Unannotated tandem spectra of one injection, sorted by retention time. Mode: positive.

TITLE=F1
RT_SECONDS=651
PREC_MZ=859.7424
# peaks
756.320 (0.07)
720.801 (0.07)
719.476 (0.09)
626.896 (0.08)
467.573 (0.08)
456.846 (0.08)
442.300 (0.49)
441.301 (1.00)
439.290 (0.07)
438.512 (0.07)
391.054 (0.08)
226.949 (0.24)
179.890 (0.08)
158.967 (0.13)

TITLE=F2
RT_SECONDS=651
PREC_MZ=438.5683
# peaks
428.997 (0.73)
391.082 (0.61)
371.169 (0.74)
315.156 (0.58)
306.895 (0.61)
305.178 (0.56)
270.969 (0.61)
242.079 (0.73)
214.252 (0.69)
135.058 (1.00)

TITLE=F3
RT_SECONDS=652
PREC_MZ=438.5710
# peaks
431.531 (0.33)
406.229 (0.35)
371.164 (1.00)
369.200 (0.37)
347.774 (0.39)
340.365 (0.36)
302.115 (0.40)
301.179 (0.37)
228.964 (0.35)
226.950 (0.37)
214.256 (0.52)
214.176 (0.33)
158.968 (0.44)
134.173 (0.51)

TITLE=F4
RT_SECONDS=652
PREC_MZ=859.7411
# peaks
800.302 (0.11)
724.260 (0.12)
592.908 (0.11)
478.053 (0.09)
442.302 (0.32)
441.296 (1.00)
439.514 (0.17)
439.283 (0.12)
366.920 (0.10)
320.859 (0.10)
317.167 (0.12)
226.951 (0.47)
189.012 (0.10)
158.966 (0.17)

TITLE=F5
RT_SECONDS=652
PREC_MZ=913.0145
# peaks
533.180 (0.09)
498.913 (0.08)
495.570 (0.26)
494.567 (1.00)
431.915 (0.10)
371.816 (0.10)
366.954 (0.09)
306.890 (0.10)
296.996 (0.09)
279.181 (0.09)
226.950 (0.21)
188.181 (0.09)
158.963 (0.15)
116.995 (0.08)

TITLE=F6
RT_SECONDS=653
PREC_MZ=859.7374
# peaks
693.864 (0.05)
660.807 (0.06)
477.451 (0.05)
443.305 (0.04)
442.297 (0.27)
441.294 (1.00)
440.301 (0.05)
439.158 (0.04)
438.966 (0.04)
388.848 (0.06)
315.156 (0.09)
281.970 (0.04)
226.945 (0.12)
158.962 (0.05)

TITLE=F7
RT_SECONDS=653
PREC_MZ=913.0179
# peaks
813.835 (0.07)
496.563 (0.10)
495.565 (0.45)
494.696 (0.08)
494.562 (1.00)
442.333 (0.08)
430.931 (0.10)
427.474 (0.08)
420.805 (0.07)
379.112 (0.07)
362.931 (0.07)
272.135 (0.07)
251.132 (0.07)
226.952 (0.21)

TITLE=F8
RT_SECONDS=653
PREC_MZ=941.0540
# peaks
919.538 (0.07)
797.722 (0.07)
671.069 (0.06)
570.882 (0.07)
566.888 (0.08)
524.596 (0.09)
523.596 (0.42)
522.594 (1.00)
430.915 (0.08)
407.222 (0.07)
242.918 (0.07)
228.954 (0.09)
226.949 (0.20)
158.961 (0.11)

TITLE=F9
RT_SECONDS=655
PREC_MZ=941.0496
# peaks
783.733 (0.10)
728.987 (0.10)
665.854 (0.12)
566.874 (0.14)
540.894 (0.12)
524.601 (0.14)
523.602 (0.36)
522.716 (0.10)
522.595 (1.00)
430.910 (0.15)
352.893 (0.16)
226.949 (0.64)
200.960 (0.21)
132.986 (0.10)

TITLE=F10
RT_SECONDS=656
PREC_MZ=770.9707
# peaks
634.883 (0.18)
610.795 (0.09)
566.884 (0.23)
499.904 (0.10)
498.892 (0.31)
464.758 (0.10)
430.914 (0.38)
362.923 (0.18)
313.098 (0.09)
309.155 (0.10)
294.942 (0.13)
226.951 (1.00)
223.108 (0.11)
158.963 (0.48)

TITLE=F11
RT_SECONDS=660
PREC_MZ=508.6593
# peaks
506.831 (0.70)
492.802 (0.36)
442.528 (0.83)
441.525 (1.00)
409.118 (0.34)
371.359 (0.28)
354.996 (0.29)
325.003 (0.28)
315.321 (0.41)
307.046 (0.28)
305.967 (0.26)
232.213 (0.27)
227.064 (0.29)
225.207 (0.35)

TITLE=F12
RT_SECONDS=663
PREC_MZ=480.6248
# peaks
466.757 (0.04)
466.478 (0.05)
443.306 (0.04)
442.299 (0.25)
441.457 (0.03)
441.295 (1.00)
439.138 (0.04)
375.235 (0.04)
364.354 (0.04)
325.831 (0.04)
258.267 (0.05)
256.297 (0.03)
226.947 (0.05)

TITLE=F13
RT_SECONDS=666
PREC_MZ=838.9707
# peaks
770.856 (0.10)
703.872 (0.09)
702.866 (0.29)
658.279 (0.08)
634.868 (0.11)
566.889 (0.25)
500.905 (0.08)
498.902 (0.15)
441.302 (0.08)
431.915 (0.10)
430.914 (0.27)
362.922 (0.21)
226.949 (1.00)
158.964 (0.20)

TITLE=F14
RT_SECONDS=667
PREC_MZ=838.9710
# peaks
703.060 (0.50)
635.134 (0.08)
635.042 (0.10)
567.035 (0.20)
499.034 (0.14)
443.414 (0.08)
442.418 (0.09)
441.411 (0.12)
431.028 (0.19)
421.476 (0.11)
363.023 (0.14)
295.011 (0.10)
227.010 (1.00)
159.003 (0.21)

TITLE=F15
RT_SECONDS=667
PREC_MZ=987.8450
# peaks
647.434 (0.07)
570.530 (0.24)
569.529 (1.00)
567.027 (0.12)
460.391 (0.08)
456.968 (0.07)
442.416 (0.34)
441.413 (0.84)
438.336 (0.07)
329.343 (0.07)
295.018 (0.08)
227.010 (0.10)
186.878 (0.08)
159.004 (0.08)

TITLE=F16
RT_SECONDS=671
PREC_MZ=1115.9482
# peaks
1004.029 (0.03)
571.529 (0.08)
570.529 (0.42)
570.463 (0.03)
569.527 (1.00)
568.050 (0.03)
567.031 (0.04)
458.380 (0.04)
457.375 (0.07)
431.019 (0.09)
379.014 (0.03)
363.019 (0.04)
345.219 (0.03)
227.009 (0.17)

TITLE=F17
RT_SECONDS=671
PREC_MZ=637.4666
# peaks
632.109 (0.09)
571.529 (0.23)
570.528 (0.46)
569.528 (1.00)
533.702 (0.11)
501.043 (0.09)
431.269 (0.10)
431.026 (0.33)
365.025 (0.15)
363.100 (0.10)
363.020 (0.38)
227.009 (0.40)
159.002 (0.29)
142.106 (0.10)

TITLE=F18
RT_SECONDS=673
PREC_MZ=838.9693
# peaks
771.852 (0.08)
770.837 (0.07)
702.857 (0.29)
634.877 (0.16)
628.873 (0.07)
569.376 (0.21)
566.888 (0.28)
498.901 (0.15)
430.911 (0.29)
362.925 (0.22)
294.937 (0.24)
227.955 (0.08)
226.948 (1.00)
158.961 (0.16)

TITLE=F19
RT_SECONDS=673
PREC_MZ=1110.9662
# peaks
906.810 (0.06)
838.834 (0.09)
570.383 (0.38)
569.378 (1.00)
568.902 (0.06)
566.898 (0.13)
563.036 (0.05)
457.249 (0.06)
430.912 (0.15)
363.921 (0.06)
362.924 (0.13)
334.725 (0.06)
226.950 (0.24)
158.965 (0.19)

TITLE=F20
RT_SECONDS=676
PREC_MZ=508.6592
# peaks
506.776 (0.14)
443.530 (0.13)
442.527 (0.31)
441.521 (1.00)
440.529 (0.17)
439.381 (0.13)
422.814 (0.12)
406.000 (0.12)
301.360 (0.16)
281.014 (0.12)
267.937 (0.13)
227.065 (0.19)
218.027 (0.14)
217.037 (0.13)

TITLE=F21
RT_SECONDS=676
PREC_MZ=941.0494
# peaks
843.256 (0.07)
665.538 (0.08)
632.132 (0.07)
523.869 (0.38)
522.864 (1.00)
501.159 (0.08)
431.132 (0.08)
363.110 (0.11)
296.089 (0.08)
295.081 (0.10)
244.066 (0.07)
227.067 (0.21)
159.041 (0.11)
91.017 (0.07)

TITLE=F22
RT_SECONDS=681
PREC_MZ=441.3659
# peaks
439.465 (0.59)
439.393 (0.63)
425.297 (0.59)
372.254 (0.59)
371.256 (0.56)
340.956 (0.60)
330.333 (0.85)
327.730 (0.57)
316.238 (0.59)
315.228 (0.96)
261.802 (0.67)
235.009 (0.55)
227.004 (1.00)
202.969 (0.72)

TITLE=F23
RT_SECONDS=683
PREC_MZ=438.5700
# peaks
424.422 (0.73)
407.136 (0.78)
406.818 (0.73)
395.100 (0.75)
372.273 (0.71)
371.257 (1.00)
338.937 (0.89)
315.276 (0.84)
271.041 (0.81)
270.713 (0.86)
261.199 (0.83)
238.964 (0.75)
186.118 (0.71)
161.947 (1.00)

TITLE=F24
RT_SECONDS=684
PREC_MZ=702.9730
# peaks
699.146 (0.14)
670.640 (0.11)
670.151 (0.10)
669.637 (0.12)
569.529 (0.24)
567.036 (0.33)
565.224 (0.10)
499.030 (0.35)
432.025 (0.29)
431.024 (1.00)
364.025 (0.15)
363.015 (0.57)
227.009 (0.96)
159.002 (0.44)

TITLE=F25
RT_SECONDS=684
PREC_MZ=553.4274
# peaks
551.759 (0.11)
550.773 (0.11)
513.597 (0.09)
498.410 (0.25)
497.406 (1.00)
495.808 (0.08)
441.328 (0.13)
397.862 (0.08)
363.009 (0.13)
352.986 (0.09)
347.356 (0.10)
336.332 (0.12)
169.146 (0.08)
119.132 (0.08)

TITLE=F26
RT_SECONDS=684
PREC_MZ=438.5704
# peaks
393.191 (0.85)
370.094 (0.92)
351.952 (0.66)
320.946 (0.75)
315.242 (0.75)
307.108 (0.83)
301.252 (0.92)
300.109 (0.83)
277.041 (0.74)
235.188 (0.66)
232.221 (0.89)
203.109 (0.66)
185.944 (0.91)
108.120 (1.00)

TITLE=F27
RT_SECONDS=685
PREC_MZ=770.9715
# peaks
703.219 (0.12)
636.203 (0.08)
635.203 (0.20)
567.179 (0.22)
500.158 (0.07)
499.156 (0.26)
432.152 (0.06)
431.132 (0.33)
363.112 (0.13)
295.081 (0.07)
278.134 (0.06)
229.074 (0.08)
227.067 (1.00)
159.044 (0.21)

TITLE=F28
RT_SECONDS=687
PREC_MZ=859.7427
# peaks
769.755 (0.11)
690.558 (0.10)
569.524 (0.14)
467.572 (0.11)
442.415 (0.46)
441.412 (1.00)
439.407 (0.12)
431.019 (0.11)
422.015 (0.10)
409.184 (0.10)
386.961 (0.11)
227.008 (0.28)
164.161 (0.11)
107.990 (0.10)

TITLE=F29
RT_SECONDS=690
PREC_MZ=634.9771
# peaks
631.604 (0.10)
599.560 (0.08)
570.528 (0.18)
569.528 (0.36)
499.028 (0.12)
433.023 (0.13)
432.019 (0.10)
431.026 (0.45)
365.021 (0.10)
364.024 (0.16)
363.020 (0.58)
295.011 (0.11)
227.010 (1.00)
159.006 (0.19)

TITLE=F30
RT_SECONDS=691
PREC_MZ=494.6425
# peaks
492.673 (0.32)
444.113 (0.18)
433.389 (0.18)
382.396 (0.18)
329.859 (0.19)
318.072 (0.19)
302.224 (0.19)
259.179 (0.19)
227.008 (1.00)
221.968 (0.19)
220.914 (0.21)
188.918 (0.21)
179.109 (0.20)
159.005 (0.35)

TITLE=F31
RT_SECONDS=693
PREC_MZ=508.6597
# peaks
492.689 (0.29)
471.921 (0.45)
464.297 (0.24)
441.410 (1.00)
406.033 (0.28)
400.329 (0.23)
372.308 (0.33)
371.262 (0.27)
363.006 (0.23)
352.954 (0.24)
330.898 (0.24)
256.322 (0.24)
227.028 (0.24)
160.035 (0.24)

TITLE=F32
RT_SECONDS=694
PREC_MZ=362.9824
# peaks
360.237 (0.12)
320.871 (0.10)
294.930 (0.10)
231.098 (0.10)
227.939 (0.08)
226.951 (0.92)
184.889 (0.09)
176.975 (0.10)
160.970 (0.08)
158.962 (1.00)
158.911 (0.07)
149.111 (0.08)
90.971 (0.07)
90.923 (0.09)

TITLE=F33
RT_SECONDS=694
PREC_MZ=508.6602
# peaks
492.924 (0.38)
489.981 (0.37)
441.295 (1.00)
441.243 (0.30)
421.080 (0.32)
379.908 (0.34)
270.314 (0.46)
260.887 (0.32)
250.878 (0.31)
249.961 (0.32)
226.949 (0.32)
217.072 (0.36)
203.035 (0.31)
199.910 (0.29)

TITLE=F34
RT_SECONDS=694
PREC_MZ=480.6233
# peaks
478.894 (0.15)
478.497 (0.16)
477.984 (0.16)
472.902 (0.15)
441.294 (1.00)
344.944 (0.14)
324.371 (0.16)
270.313 (0.14)
268.852 (0.23)
256.266 (0.17)
185.899 (0.14)
183.937 (0.14)
158.960 (0.26)
107.962 (0.14)

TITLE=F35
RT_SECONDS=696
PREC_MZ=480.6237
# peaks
443.316 (0.14)
442.298 (0.31)
441.343 (0.13)
441.295 (1.00)
413.254 (0.13)
411.415 (0.24)
298.300 (0.13)
279.986 (0.21)
276.983 (0.14)
244.182 (0.16)
228.271 (0.15)
219.197 (0.17)
209.881 (0.16)
158.153 (0.18)

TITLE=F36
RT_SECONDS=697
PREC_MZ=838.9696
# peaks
771.051 (0.09)
704.041 (0.16)
703.039 (0.33)
635.032 (0.21)
567.031 (0.36)
499.025 (0.10)
437.986 (0.08)
431.022 (0.32)
363.015 (0.09)
295.009 (0.08)
229.010 (0.07)
228.010 (0.07)
227.007 (1.00)
159.005 (0.11)

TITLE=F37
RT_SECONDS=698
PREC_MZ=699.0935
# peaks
696.157 (0.07)
635.034 (0.06)
626.898 (0.07)
568.024 (0.08)
567.031 (0.15)
500.057 (0.06)
499.033 (0.16)
431.026 (0.43)
363.020 (0.20)
311.369 (0.13)
283.331 (0.07)
276.309 (0.06)
228.014 (0.06)
227.007 (1.00)

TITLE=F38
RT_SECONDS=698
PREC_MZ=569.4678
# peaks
566.983 (0.10)
566.757 (0.12)
457.371 (0.15)
432.028 (0.10)
431.020 (0.46)
424.949 (0.12)
364.021 (0.14)
363.016 (0.77)
295.014 (0.16)
228.009 (0.10)
227.008 (1.00)
159.004 (0.29)
146.149 (0.10)
68.021 (0.10)

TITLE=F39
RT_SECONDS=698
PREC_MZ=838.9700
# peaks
836.761 (0.12)
771.052 (0.10)
703.038 (0.44)
635.039 (0.17)
567.036 (0.37)
499.028 (0.10)
431.024 (0.51)
363.016 (0.20)
229.012 (0.09)
227.008 (1.00)
224.271 (0.12)
193.151 (0.10)
159.001 (0.28)
131.169 (0.09)

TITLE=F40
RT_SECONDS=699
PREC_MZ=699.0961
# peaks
568.053 (0.06)
567.029 (0.21)
511.729 (0.07)
499.029 (0.13)
431.024 (0.39)
375.215 (0.06)
363.019 (0.19)
243.234 (0.08)
235.116 (0.08)
228.012 (0.11)
227.008 (1.00)
193.134 (0.06)
159.002 (0.14)
137.920 (0.08)

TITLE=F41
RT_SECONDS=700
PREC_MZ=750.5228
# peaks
748.044 (0.12)
747.029 (0.18)
713.572 (0.08)
712.564 (0.13)
711.566 (0.59)
710.555 (0.45)
709.556 (1.00)
695.502 (0.08)
693.531 (0.10)
686.630 (0.07)
448.018 (0.09)
431.015 (0.07)
227.009 (0.17)
159.006 (0.07)

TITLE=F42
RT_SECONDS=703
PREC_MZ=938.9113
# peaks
937.047 (0.28)
936.028 (0.27)
635.203 (0.16)
567.178 (0.19)
563.571 (0.14)
522.867 (0.51)
516.480 (0.17)
431.134 (0.31)
429.051 (0.14)
363.109 (0.32)
295.087 (0.14)
228.068 (0.19)
227.066 (1.00)
159.044 (0.25)

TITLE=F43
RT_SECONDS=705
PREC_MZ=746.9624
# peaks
745.200 (0.04)
711.749 (0.15)
710.749 (0.37)
709.744 (1.00)
693.700 (0.06)
653.681 (0.05)
630.586 (0.04)
401.396 (0.04)
339.200 (0.04)
286.847 (0.04)
244.059 (0.06)
227.070 (0.11)
201.052 (0.05)
159.046 (0.05)

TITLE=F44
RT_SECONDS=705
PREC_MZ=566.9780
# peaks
548.864 (0.08)
499.149 (0.07)
432.136 (0.08)
431.136 (0.55)
364.119 (0.11)
363.111 (1.00)
295.090 (0.27)
229.065 (0.09)
227.066 (0.94)
159.044 (0.40)
158.037 (0.09)
145.175 (0.07)
133.836 (0.07)
67.985 (0.08)

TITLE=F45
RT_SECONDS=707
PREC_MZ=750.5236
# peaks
748.237 (0.03)
713.752 (0.03)
712.750 (0.23)
711.742 (0.59)
710.744 (0.46)
709.903 (0.03)
709.741 (1.00)
695.696 (0.03)
694.691 (0.04)
693.704 (0.06)
486.658 (0.02)
431.142 (0.03)
363.110 (0.03)
227.064 (0.04)

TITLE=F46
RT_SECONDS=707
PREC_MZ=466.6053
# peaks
464.755 (0.60)
431.130 (0.56)
429.503 (0.63)
417.414 (0.57)
398.344 (0.68)
363.118 (0.49)
353.982 (0.63)
331.346 (0.47)
295.088 (0.60)
227.062 (1.00)
160.045 (0.47)
159.047 (0.62)
134.983 (0.70)

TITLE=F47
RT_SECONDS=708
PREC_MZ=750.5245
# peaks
748.228 (0.03)
713.746 (0.04)
712.746 (0.17)
711.837 (0.02)
711.741 (0.59)
710.745 (0.52)
709.740 (1.00)
695.707 (0.02)
693.695 (0.03)
431.141 (0.03)
227.067 (0.06)

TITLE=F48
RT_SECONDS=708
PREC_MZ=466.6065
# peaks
464.756 (0.53)
464.503 (0.31)
438.915 (0.33)
387.350 (0.31)
353.072 (0.43)
275.268 (0.30)
259.266 (0.28)
227.065 (1.00)
201.066 (0.35)
181.074 (0.36)
149.116 (0.34)

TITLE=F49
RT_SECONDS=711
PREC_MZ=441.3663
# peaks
441.362 (0.23)
439.506 (1.00)
438.499 (0.78)
437.384 (0.23)
435.317 (0.20)
422.952 (0.21)
388.341 (0.20)
371.157 (0.30)
316.178 (0.21)
315.156 (0.21)
246.115 (0.25)
226.952 (0.23)
177.044 (0.30)
99.862 (0.30)

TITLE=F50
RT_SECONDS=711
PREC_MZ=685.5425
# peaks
685.537 (0.29)
682.525 (0.30)
621.057 (0.32)
554.769 (0.32)
547.005 (0.29)
521.942 (0.33)
430.923 (0.33)
362.926 (0.32)
352.870 (0.30)
230.992 (0.37)
227.943 (0.32)
226.950 (0.53)
158.967 (1.00)
140.959 (0.32)

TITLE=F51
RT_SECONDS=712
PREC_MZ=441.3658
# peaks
438.900 (0.56)
431.868 (0.63)
386.450 (0.61)
371.254 (0.96)
330.816 (0.57)
329.272 (0.64)
315.229 (0.59)
278.009 (0.67)
227.006 (1.00)
206.098 (0.51)
197.119 (0.53)
184.949 (0.51)
140.075 (0.63)

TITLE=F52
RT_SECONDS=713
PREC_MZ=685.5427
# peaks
682.283 (0.17)
584.513 (0.16)
520.712 (0.15)
499.032 (0.14)
495.439 (0.16)
483.281 (0.14)
448.021 (0.15)
446.750 (0.14)
426.507 (0.14)
380.439 (0.16)
363.021 (0.16)
320.938 (0.14)
227.005 (1.00)
159.004 (0.17)

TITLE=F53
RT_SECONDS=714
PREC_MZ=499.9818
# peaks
498.437 (0.06)
497.700 (0.06)
497.476 (0.06)
496.697 (0.05)
453.482 (0.05)
363.020 (0.23)
295.009 (0.08)
294.928 (0.06)
229.011 (0.09)
228.007 (0.10)
227.008 (1.00)
159.004 (0.19)
144.973 (0.05)
90.997 (0.06)

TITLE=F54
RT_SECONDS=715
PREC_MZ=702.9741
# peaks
634.876 (0.13)
569.371 (0.11)
566.885 (0.17)
498.903 (0.29)
432.916 (0.12)
431.918 (0.08)
430.912 (1.00)
362.928 (0.36)
346.161 (0.07)
294.939 (0.13)
227.955 (0.15)
226.951 (0.72)
159.965 (0.10)
158.962 (0.30)

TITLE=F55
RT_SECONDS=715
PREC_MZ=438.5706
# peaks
371.160 (1.00)
359.254 (0.63)
321.098 (0.60)
315.154 (0.45)
284.298 (0.44)
280.799 (0.49)
265.958 (0.54)
245.752 (0.74)
242.279 (0.50)
226.948 (0.49)
187.040 (0.54)
166.999 (0.49)
158.958 (0.50)
134.997 (0.46)

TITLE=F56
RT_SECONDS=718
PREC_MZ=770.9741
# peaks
703.129 (0.09)
703.045 (0.12)
636.047 (0.12)
635.034 (0.29)
567.034 (0.52)
499.027 (0.61)
473.193 (0.10)
431.023 (0.63)
417.116 (0.16)
363.018 (0.52)
353.319 (0.08)
227.008 (1.00)
221.185 (0.08)
159.003 (0.26)

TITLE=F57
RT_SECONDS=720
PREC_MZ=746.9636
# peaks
745.203 (0.03)
711.741 (0.20)
710.742 (0.32)
709.866 (0.03)
709.737 (1.00)
709.564 (0.02)
695.712 (0.04)
694.697 (0.03)
693.694 (0.07)
693.094 (0.02)
445.108 (0.02)
405.125 (0.03)
227.062 (0.03)

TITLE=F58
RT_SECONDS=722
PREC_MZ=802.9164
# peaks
771.244 (0.12)
636.206 (0.10)
626.093 (0.21)
568.183 (0.12)
499.151 (0.15)
431.134 (0.37)
371.150 (0.13)
363.110 (0.20)
243.046 (0.10)
231.037 (0.09)
227.067 (1.00)
209.241 (0.10)
159.041 (0.27)
91.025 (0.11)

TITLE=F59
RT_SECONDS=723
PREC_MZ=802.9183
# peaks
703.043 (0.09)
635.039 (0.25)
605.552 (0.13)
567.027 (0.18)
499.032 (0.31)
431.101 (0.10)
431.027 (0.34)
425.092 (0.09)
363.018 (0.33)
268.247 (0.10)
227.009 (1.00)
195.163 (0.09)
160.005 (0.10)
146.160 (0.09)

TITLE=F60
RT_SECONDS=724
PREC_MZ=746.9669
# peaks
712.548 (0.03)
711.555 (0.16)
710.562 (0.34)
709.674 (0.06)
709.561 (1.00)
693.529 (0.06)
653.474 (0.04)
515.328 (0.03)
494.687 (0.05)
474.936 (0.03)
473.039 (0.03)
433.017 (0.03)
227.006 (0.07)
190.969 (0.03)

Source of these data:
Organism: Cyanobacteria
Acquired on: maXis
Preparation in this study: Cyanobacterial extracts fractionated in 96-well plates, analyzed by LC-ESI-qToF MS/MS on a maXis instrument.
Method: LC-ESI-qToF MS/MS, maXis
Data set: Cyanobacteria
Repository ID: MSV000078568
